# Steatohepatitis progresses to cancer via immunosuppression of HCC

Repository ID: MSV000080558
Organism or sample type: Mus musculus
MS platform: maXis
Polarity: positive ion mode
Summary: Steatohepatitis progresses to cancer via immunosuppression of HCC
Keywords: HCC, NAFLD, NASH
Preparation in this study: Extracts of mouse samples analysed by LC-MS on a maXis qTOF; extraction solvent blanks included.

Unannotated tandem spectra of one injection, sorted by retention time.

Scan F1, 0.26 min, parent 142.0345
Ion m/z:
142.0339 137.0245 136.9998 134.9307 126.0222 125.0249 124.0236 120.0180 119.0174 117.9935 111.0045 110.0665 101.0072 84.9641
rel_int:
100 5 5 4 7 8 61 12 39 5 12 3 17 5

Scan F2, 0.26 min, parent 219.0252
Ion m/z:
219.0265 202.9673 201.1234 200.0394 198.0112 192.1142 182.9599 176.0439 165.0316 159.0436 158.9957 158.0104 150.9923 150.0173 149.9904 146.1633 144.0355 138.9706 132.0337 104.9945 90.9773 82.9484 80.9439
rel_int:
100 3 3 4 5 3 3 2 3 4 3 3 2 5 4 2 3 3 2 4 38 3 3

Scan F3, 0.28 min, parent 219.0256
Ion m/z:
219.0262 208.0579 202.9474 200.0470 191.9767 191.0345 177.0521 176.1195 173.0137 159.0151 149.9886 145.0163 142.0444 129.1396 129.0047 125.9859 125.0006 124.0731 104.9937 104.1057 103.0790 98.9719 97.0258 90.9785 82.9463 80.9470
rel_int:
100 3 2 3 2 5 4 2 2 6 2 2 3 2 4 3 3 3 2 2 1 2 2 20 2 2

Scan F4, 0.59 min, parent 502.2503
Ion m/z:
502.2487 325.1118 294.0645 293.0587 209.0990 183.0895 164.0616 163.0592 145.0497 133.1060 132.1018 127.0388 91.0396 87.1022 86.0978 85.0299
rel_int:
20 3 2 3 15 2 2 32 7 8 100 3 5 3 19 3

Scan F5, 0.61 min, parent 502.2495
Ion m/z:
502.2493 325.1096 311.0630 294.1507 293.0501 209.1006 163.0596 145.0493 133.1041 132.1016 127.0396 91.0392 86.0975 85.0282
rel_int:
20 4 4 2 3 9 37 7 4 100 2 6 17 3

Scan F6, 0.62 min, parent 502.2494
Ion m/z:
502.2496 325.1082 209.1022 164.0649 163.0589 145.0490 133.1040 132.1013 127.0382 91.0391 86.0972 85.0284
rel_int:
18 2 12 4 34 7 4 100 4 4 20 4

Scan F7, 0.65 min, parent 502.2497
Ion m/z:
502.2495 500.2484 499.2479 479.7460 434.2193 396.1191 363.0605 326.1076 311.0638 265.0349 221.0935 215.0832 209.1017 198.9688 164.0603 163.0599 145.0510 136.0739 133.1046 132.1016 131.0474 130.0856 127.0413 115.0522 97.0275 91.0394 86.0955 85.0300
rel_int:
20 3 3 2 2 3 3 2 5 2 2 2 14 3 3 22 3 3 3 100 2 2 3 2 2 4 12 5

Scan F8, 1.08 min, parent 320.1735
Ion m/z:
320.1731 318.1870 318.1399 303.1465 273.0882 262.1261 261.9966 261.1227 260.1388 243.1329 233.1297 229.1125 221.1121 219.9944 219.1200 216.1426 215.1400 208.1180 201.1197 188.1072 187.1433 175.1045 173.0620 155.0836 147.0791 136.0771 127.0885 86.0985
rel_int:
100 10 5 7 4 9 5 59 8 6 8 5 6 7 6 8 22 4 11 5 19 4 4 5 5 9 6 17

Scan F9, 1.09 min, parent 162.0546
Ion m/z:
162.0528 148.0320 144.9804 144.0431 143.9622 134.9968 134.0586 129.0468 118.0608 116.9863 116.0481 106.0688 98.9757 97.0244 86.0345 85.0306 84.9582 79.9497
rel_int:
100 11 7 9 4 6 15 2 5 13 4 4 12 4 5 3 4 5

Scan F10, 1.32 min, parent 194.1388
Ion m/z:
192.1165 186.1196 184.0195 183.0127 175.1194 174.9838 174.9656 171.9859 170.1045 166.9829 163.0944 162.9666 157.1151 150.9868 147.1128 140.1029 135.0455 135.0018 132.9587 130.0875 126.9568 116.0687 104.0526 98.9792 86.0973 84.0761 84.0432 80.0508
rel_int:
16 21 14 20 100 32 29 27 16 13 19 13 14 23 25 21 26 19 21 23 15 20 13 21 95 13 13 13

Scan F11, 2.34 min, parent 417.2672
Ion m/z:
415.2406 399.2471 300.1528 299.1724 298.2098 286.1393 233.1493 231.1707 229.1555 228.1335 215.1377 213.1567 201.1220 200.1400 191.0998 189.1235 189.0858 187.1404 187.1059 187.0713 185.1268 159.0765 157.1322 147.1131 143.1154 132.1011 120.0796 86.0975
rel_int:
22 13 50 14 21 18 29 38 12 12 20 12 24 13 12 16 14 12 15 28 26 19 29 12 19 17 15 100

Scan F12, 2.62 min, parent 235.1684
Ion m/z:
235.1701 219.0970 218.1490 218.0676 217.1555 211.1414 208.1029 192.1382 191.1443 191.0958 191.0576 190.0224 184.1283 175.1490 172.9514 171.0844 158.0048 157.0769 151.0966 135.1166 133.1022 133.0699 129.1006 119.0821 117.0635 115.0766 109.1017 86.0947
rel_int:
100 11 8 10 11 8 8 8 11 10 8 9 8 8 8 8 10 8 12 14 7 10 8 16 8 7 8 19

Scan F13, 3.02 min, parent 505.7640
Ion m/z:
505.7646 503.7877 503.2547 496.7543 475.2567 474.2580 424.1857 374.2107 373.2082 296.1465 295.1440 277.1167 276.1372 268.1535 267.1491 258.1447 243.1355 227.1035 217.1350 215.1395 197.1291 187.1098 147.1127 130.0852 129.1019 121.0839 120.0806 86.0974
rel_int:
100 2 3 2 2 6 6 2 14 4 17 3 3 3 21 3 3 3 2 4 2 3 3 2 3 5 47 5

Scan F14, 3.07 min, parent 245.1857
Ion m/z:
245.1833 236.1329 227.1297 227.0449 226.1424 221.0627 217.1382 211.1397 208.0844 206.9783 205.0307 203.0336 199.1314 199.0308 187.1073 184.0907 184.0592 173.0540 172.1155 170.1187 155.1118 153.0693 145.0672 130.0682 108.0522 98.9752 86.0976 81.0729
rel_int:
88 6 6 4 6 11 3 5 5 3 6 6 5 5 4 6 4 5 4 8 9 6 4 5 6 5 100 6

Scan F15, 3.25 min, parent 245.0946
Ion m/z:
245.0925 231.0365 229.1411 222.0126 221.0235 207.8199 206.8549 200.0648 199.1208 199.0647 191.1004 190.0934 187.0181 181.0882 164.1413 163.1606 162.0226 161.0690 160.9835 147.0352 144.0102 142.0711 137.0445 129.0651 122.9885 118.0436 116.0153 106.0603
rel_int:
100 5 4 6 5 5 8 7 5 5 5 5 4 6 5 6 21 8 6 4 15 18 5 5 6 7 45 5

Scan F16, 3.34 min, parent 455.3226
Ion m/z:
455.3219 453.7135 453.2650 453.2334 453.2021 452.2293 436.1502 342.2297 260.1101 234.1521 230.1565 229.1554 227.1764 215.1403 211.1057 211.0669 199.1768 185.1653 185.1307 183.1499 171.1098 166.0861 165.1031 136.0702 120.0809 110.0714 87.0970 86.0975
rel_int:
13 4 9 8 9 4 5 5 4 7 9 100 12 4 4 4 15 4 5 8 7 7 7 5 17 9 6 31

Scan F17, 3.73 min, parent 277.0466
Ion m/z:
277.0446 275.1109 271.0704 266.0937 259.1456 259.0954 255.1045 253.1561 244.0745 235.0607 234.1283 232.0460 225.0888 225.0384 215.1779 207.1420 184.0644 173.0278 166.0989 157.1074 156.0728 155.1075 149.0211 133.1035 120.0800 119.0539 110.0662 107.0857
rel_int:
100 4 5 5 5 5 6 5 8 5 4 5 4 11 5 5 4 4 7 5 5 5 5 4 5 7 8 4

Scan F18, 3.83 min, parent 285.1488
Ion m/z:
280.8242 277.2179 267.1691 267.1349 263.1140 253.0657 244.9710 231.0581 213.0556 203.0946 201.1371 193.0444 175.1182 174.9623 173.1164 173.0920 166.0662 161.0864 159.0817 147.0795 137.0760 133.0657 132.9644 127.0715 123.0436 121.1070 107.0490 84.0823
rel_int:
20 31 17 74 20 16 16 19 16 16 20 18 15 17 16 18 20 20 27 32 21 48 17 24 31 17 100 16

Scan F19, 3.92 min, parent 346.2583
Ion m/z:
346.2580 344.1669 339.2056 330.2547 315.6716 309.2030 299.2392 275.2008 269.0896 237.0991 230.1171 230.0522 224.0790 216.1051 215.1383 213.1138 212.1628 190.0827 183.1173 173.1248 160.1337 158.1342 132.1024 130.0909 121.1007 91.0530 86.1013 81.0747
rel_int:
100 10 6 6 7 7 6 8 6 6 7 6 5 6 6 6 7 6 6 5 13 6 6 9 13 16 7 6

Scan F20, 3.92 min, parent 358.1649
Ion m/z:
358.1650 356.2541 356.1890 348.6907 345.1640 338.1769 322.2479 315.1049 293.6888 283.1403 253.1590 239.1709 231.1096 229.0875 212.1879 211.1783 210.1106 193.0888 183.1478 164.0710 149.1208 132.1028 127.0740 121.0994 121.0638 118.0631 98.0992 86.0984
rel_int:
100 35 21 17 18 17 19 22 20 19 16 21 16 18 18 49 26 17 21 16 17 17 19 29 30 16 30 27

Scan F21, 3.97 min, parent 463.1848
Ion m/z:
463.1820 461.3136 461.2650 461.2220 461.1670 460.2269 443.2554 355.7056 343.1550 338.1666 334.2236 299.2351 299.0526 290.1470 287.0824 263.1392 259.1889 250.1182 207.1082 204.1537 185.0738 178.0595 177.0568 156.0777 146.0944 134.0949 133.0304 86.0970
rel_int:
100 5 7 5 4 3 3 3 3 4 3 4 6 3 5 3 4 4 3 3 3 5 4 4 3 3 3 6

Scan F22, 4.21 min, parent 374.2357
Ion m/z:
374.2363 372.2598 372.1928 358.1778 314.1760 313.2231 283.1343 279.2260 261.2235 260.1899 243.2070 238.1073 232.0972 190.0898 188.0765 187.1521 185.0417 184.1002 157.0965 141.0859 133.1007 123.1146 121.1028 114.0888 97.1025 95.0870 93.0687 88.0760
rel_int:
100 16 7 7 7 10 6 14 15 19 7 7 7 7 7 6 6 6 13 7 10 6 13 6 8 10 6 22

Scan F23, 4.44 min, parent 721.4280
Ion m/z:
721.4260 719.4285 718.3344 718.1641 717.8538 712.8799 504.2023 494.2822 493.2809 419.1587 395.1972 394.2132 315.1790 299.1410 247.1422 247.0786 233.1628 230.1606 229.1523 229.1126 219.1472 191.0912 180.1031 159.0939 129.1016 120.0834 86.0975 84.0784
rel_int:
100 25 22 14 20 18 14 14 79 15 15 36 14 15 51 14 16 22 69 17 73 14 18 24 25 47 40 18

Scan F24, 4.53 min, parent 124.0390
Ion m/z:
124.0400 113.9593
rel_int:
100 6

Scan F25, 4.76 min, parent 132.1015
Ion m/z:
132.0996 113.9650 112.9870 86.0987
rel_int:
100 10 7 50

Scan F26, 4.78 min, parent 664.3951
Ion m/z:
664.3950 662.8890 662.3682 662.3299 661.8745 661.4074 655.3853 632.3652 583.3503 579.8501 490.2679 470.2533 373.1743 357.1765 300.1537 286.1356 284.1955 272.1605 229.1541 229.1171 201.1293 187.0691 173.0587 171.1099 147.1155 143.1174 129.1032 86.0959
rel_int:
100 10 12 10 10 11 10 18 11 11 11 16 14 23 16 11 15 11 13 23 14 15 11 16 20 24 12 43

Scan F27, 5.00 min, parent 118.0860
Ion m/z:
118.1167 118.0874 117.9605 117.0706
rel_int:
11 100 16 17

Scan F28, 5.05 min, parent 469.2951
Ion m/z:
466.2525 465.2521 458.2901 457.7877 448.7840 448.2486 447.2432 446.7767 446.2783 437.2733 431.2755 430.2357 429.2311 428.2650 419.7643 419.2648 411.2224 410.7581 410.2610 401.7541 401.2554 393.2102 392.2441 373.2730 356.2654 355.2623 161.1305 159.1147
rel_int:
18 64 43 72 27 18 100 20 59 24 12 23 53 20 19 60 36 22 38 11 17 19 13 28 19 60 13 15

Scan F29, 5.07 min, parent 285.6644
Ion m/z:
283.1502 274.1552 272.1553 271.1254 263.1487 260.1446 255.9026 254.1437 253.1331 252.1439 251.1387 245.1357 242.1350 235.0959 233.1274 224.1243 223.0627 215.1189 206.1130 190.0942 185.0494 178.1005 175.0285 161.0854 161.0661 160.1181 159.1177 133.1026
rel_int:
8 36 96 12 41 24 7 12 7 8 72 14 71 9 57 100 8 57 44 9 7 13 11 7 10 8 9 15

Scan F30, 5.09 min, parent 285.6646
Ion m/z:
284.1499 274.1473 272.1531 272.0779 271.1206 263.1528 260.1525 254.1462 251.1376 245.1449 242.1367 233.1275 225.1311 224.8337 224.1263 222.0905 218.1256 215.1164 206.1122 199.1440 193.2047 192.1013 187.0891 180.0763 161.1251 160.1212 134.0372 126.0535
rel_int:
9 24 38 9 14 24 11 15 50 12 76 42 33 14 100 9 21 65 18 11 8 8 12 12 13 9 9 15

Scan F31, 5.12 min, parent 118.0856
Ion m/z:
118.0877 115.9995
rel_int:
100 12

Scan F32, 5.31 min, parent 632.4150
Ion m/z:
632.4099 630.4203 630.3412 629.3578 623.9341 614.3412 607.3292 595.3336 492.2119 483.7813 473.3102 453.8079 447.2467 432.2099 430.2321 429.2284 411.2250 409.3245 355.2672 327.2965 327.1601 243.0706 223.1709 203.1264 189.0900 185.1299 165.0495 131.0830
rel_int:
100 14 15 12 11 12 24 17 14 12 12 12 49 13 15 36 11 11 11 11 11 11 11 13 11 17 11 12

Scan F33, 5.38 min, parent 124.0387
Ion m/z:
124.0384 113.9647
rel_int:
100 6

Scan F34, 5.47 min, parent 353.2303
Ion m/z:
353.2316 351.2744 351.2149 351.0912 342.1915 336.2531 336.1890 293.7016 284.2198 281.1449 279.1347 272.1174 254.1860 253.1718 249.2536 246.1625 241.1604 237.1697 228.1960 219.0801 200.1526 185.1337 159.1176 158.0927 126.0887 114.0651 111.0805 102.0514
rel_int:
100 7 17 7 11 7 10 7 9 7 7 7 7 7 7 9 7 7 7 8 6 8 11 6 7 9 10 7

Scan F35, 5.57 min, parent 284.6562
Ion m/z:
262.1300 261.8033 257.2470 253.1373 244.1327 242.1342 241.1277 232.1200 230.1673 225.1139 223.1175 214.1112 211.1084 196.0912 190.0600 189.0872 187.1217 181.1065 181.0851 178.9978 174.9540 171.0747 160.1247 153.0237 151.8181 151.0414 146.9944 135.1247
rel_int:
18 15 18 47 15 18 44 45 15 14 100 57 14 12 18 12 16 18 16 14 12 20 14 12 14 12 13 14

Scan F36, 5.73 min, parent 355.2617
Ion m/z:
355.2625 353.2282 353.1309 297.1651 291.1380 279.0696 261.1777 259.1693 254.1965 248.2385 246.0075 244.1818 235.1250 227.1821 213.1603 186.1301 183.1176 180.0936 175.1151 151.1531 147.1147 137.1322 135.1147 120.0885 109.1024 105.0706 99.1069 79.0571
rel_int:
100 17 5 6 6 5 7 13 8 6 6 5 10 6 7 8 6 6 5 7 9 10 19 6 5 8 5 6

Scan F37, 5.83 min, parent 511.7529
Ion m/z:
509.2035 501.2480 500.7506 500.2479 492.2503 491.2351 481.0911 465.2440 431.3567 426.0959 425.0927 413.3446 335.0247 279.0316 269.1893 261.0252 255.2120 237.0265 219.0193 170.9993 163.1671 151.1106 147.1174 135.1182 120.0165 119.0841 109.0953 81.0685
rel_int:
10 18 50 100 8 12 42 8 8 13 13 7 25 11 10 8 7 8 7 15 7 7 15 8 7 7 7 9

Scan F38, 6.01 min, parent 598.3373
Ion m/z:
598.3401 596.3391 596.3038 596.2600 595.3336 576.2959 575.2857 557.2875 457.2548 423.3579 391.2868 374.2758 356.2560 355.2693 337.2555 209.0643 208.0602 204.1764 191.0531 190.0486 185.1314 173.1302 164.0595 163.0589 162.0544 146.0570 143.0824 134.0606
rel_int:
7 4 7 2 2 3 4 2 5 4 6 2 3 6 3 8 100 3 6 23 3 4 2 10 76 3 3 3

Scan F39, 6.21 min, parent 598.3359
Ion m/z:
596.3917 593.2870 580.3338 577.2964 576.2900 575.2849 566.3075 565.3071 557.2708 548.3023 547.3010 530.2900 529.2881 511.2696 503.3005 486.3044 485.2969 483.2763 405.2196 343.2374 209.0649 208.0599 191.0498 190.0518 163.0627 162.0541 159.1226 158.0803
rel_int:
3 3 3 3 14 48 3 6 3 4 13 5 9 9 6 3 3 3 3 3 14 100 3 15 11 63 3 4

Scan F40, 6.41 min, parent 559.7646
Ion m/z:
557.3528 550.2600 549.2463 548.7598 548.2617 539.7534 539.2468 504.0983 492.3067 486.2103 465.1563 452.0774 451.0787 432.4904 353.1578 333.2520 327.6692 323.0319 240.1213 236.1123 233.0561 203.1749 182.9951 159.1149 149.1324 130.0917 124.9888 83.0880
rel_int:
14 15 19 100 88 15 48 11 12 12 15 15 25 12 12 14 14 14 11 12 17 15 12 14 19 12 14 11

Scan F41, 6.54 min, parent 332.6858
Ion m/z:
327.1434 321.6808 312.1578 309.1425 305.1365 303.1212 296.1255 280.1495 271.1455 262.9600 262.1413 258.1585 249.1523 248.0219 240.1482 237.0240 231.8560 231.1429 227.1601 218.1492 209.0450 191.9016 177.1627 173.1294 171.1044 163.0955 147.1143 119.0866
rel_int:
16 10 13 13 12 12 11 39 100 14 73 15 30 10 28 16 10 14 20 20 15 13 18 15 10 14 11 14

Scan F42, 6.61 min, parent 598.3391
Ion m/z:
595.3548 595.3134 593.3397 580.3246 577.2565 575.3248 562.2944 529.9211 529.2934 426.7773 406.2611 356.2728 355.2652 317.2557 297.0088 293.2122 283.1380 234.1361 231.0923 222.1350 209.0612 208.0594 190.0514 184.0747 173.1294 162.0546 159.0887 133.1031
rel_int:
9 10 10 7 7 9 15 10 7 7 8 10 62 7 7 9 7 8 10 6 10 100 16 10 6 74 10 8

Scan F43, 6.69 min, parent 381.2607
Ion m/z:
381.2603 379.2942 379.2485 379.2057 373.2364 363.1920 362.2757 350.0549 339.6738 339.1933 335.2495 311.1922 289.0518 285.2464 257.2039 247.1693 245.1336 242.1456 241.0350 240.1865 239.1749 224.1183 198.8604 193.1601 184.1046 177.0206 155.0092 95.0821
rel_int:
100 3 9 3 2 3 3 2 2 4 3 2 3 2 3 2 2 2 2 2 2 2 2 3 2 2 2 2

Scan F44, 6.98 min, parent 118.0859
Ion m/z:
118.0886 101.0606
rel_int:
100 10

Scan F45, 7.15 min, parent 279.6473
Ion m/z:
278.1170 256.1496 243.1275 241.0898 240.0982 222.0798 220.0957 180.9526 171.1188 166.0644 161.1283 154.1299 147.0620 145.0966 140.0795 137.0565 136.9115 135.1206 135.0780 135.0155 127.0527 125.0008 116.1108 116.0691 110.9751 98.9850 97.9926 81.0704
rel_int:
47 44 60 35 100 51 51 65 37 74 41 41 38 35 41 59 54 41 38 53 35 46 47 59 34 35 47 99

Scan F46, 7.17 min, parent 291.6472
Ion m/z:
290.1183 285.1341 257.8347 249.1501 249.0788 243.1422 241.0976 240.0995 192.9539 184.0749 181.0228 180.9575 177.1617 167.0504 166.0579 162.9540 159.9549 159.0155 154.0719 141.0316 136.0251 131.0037 125.0020 120.0198 118.9252 114.9927 112.9933 79.0536
rel_int:
21 17 15 15 15 18 18 100 16 94 29 38 15 16 15 18 23 19 15 14 15 37 38 14 35 18 23 14

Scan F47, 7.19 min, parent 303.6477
Ion m/z:
285.3018 268.1346 265.8210 263.1386 261.8810 255.8396 254.2818 251.0791 240.1032 235.0952 219.0724 211.1981 210.9756 201.1716 200.9301 192.9557 184.0718 162.9494 154.9441 149.1299 133.9688 125.0011 119.0812 113.0571 97.1060 86.0989 83.0873 79.0550
rel_int:
82 41 45 42 49 47 56 47 82 41 52 66 49 44 40 49 74 44 97 42 41 55 42 38 44 100 42 48

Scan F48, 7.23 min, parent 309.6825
Ion m/z:
307.1800 300.2105 299.1791 298.6790 298.1755 297.1967 296.1726 295.1534 287.1727 286.2022 285.0927 275.1538 263.2406 256.1594 248.1431 247.2408 239.1384 231.1152 228.9792 216.1029 213.7523 198.9617 193.1519 191.1112 189.1185 182.0264 164.1062 161.1311
rel_int:
19 6 15 40 100 7 11 6 21 7 6 5 9 5 13 8 17 5 6 9 6 5 5 5 6 5 8 7

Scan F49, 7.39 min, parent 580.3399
Ion m/z:
580.3444 578.3749 578.2639 577.3057 577.2522 541.6887 539.3491 450.2161 405.2107 404.7357 336.2183 308.0868 268.0056 227.1409 223.1294 219.1612 184.0738 179.0485 178.0474 177.0823 162.0582 162.0219 145.1032 145.0451 142.0294 109.0999 104.1071 86.0976
rel_int:
100 11 11 17 19 10 8 12 8 8 11 14 12 9 12 13 24 13 11 12 9 26 13 9 13 8 16 17

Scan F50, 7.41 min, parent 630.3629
Ion m/z:
630.3619 628.3708 627.4091 627.3277 626.6957 626.4150 614.3694 593.4784 568.8094 553.5135 496.2576 442.2943 394.6962 334.1266 330.1343 317.1004 317.0616 310.0622 300.0825 285.7806 243.0349 237.9324 225.0150 199.0563 185.0789 184.0696 170.1586 133.1012
rel_int:
100 3 2 2 4 3 2 3 3 3 2 2 3 3 2 2 11 2 27 3 2 2 2 3 3 10 2 3

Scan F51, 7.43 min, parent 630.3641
Ion m/z:
630.3683 628.3527 627.4214 627.3311 598.1474 573.8215 572.3600 537.2881 445.3094 443.1814 430.1663 340.9594 318.0674 317.0623 300.0851 281.0431 271.1176 186.0840 186.0443 184.0726 184.0458 177.1316 156.0418 145.1109 135.0798 109.0259 104.1345 97.9698
rel_int:
63 5 5 8 4 3 3 5 4 4 3 4 7 17 5 4 3 3 3 100 4 3 3 3 6 6 3 3
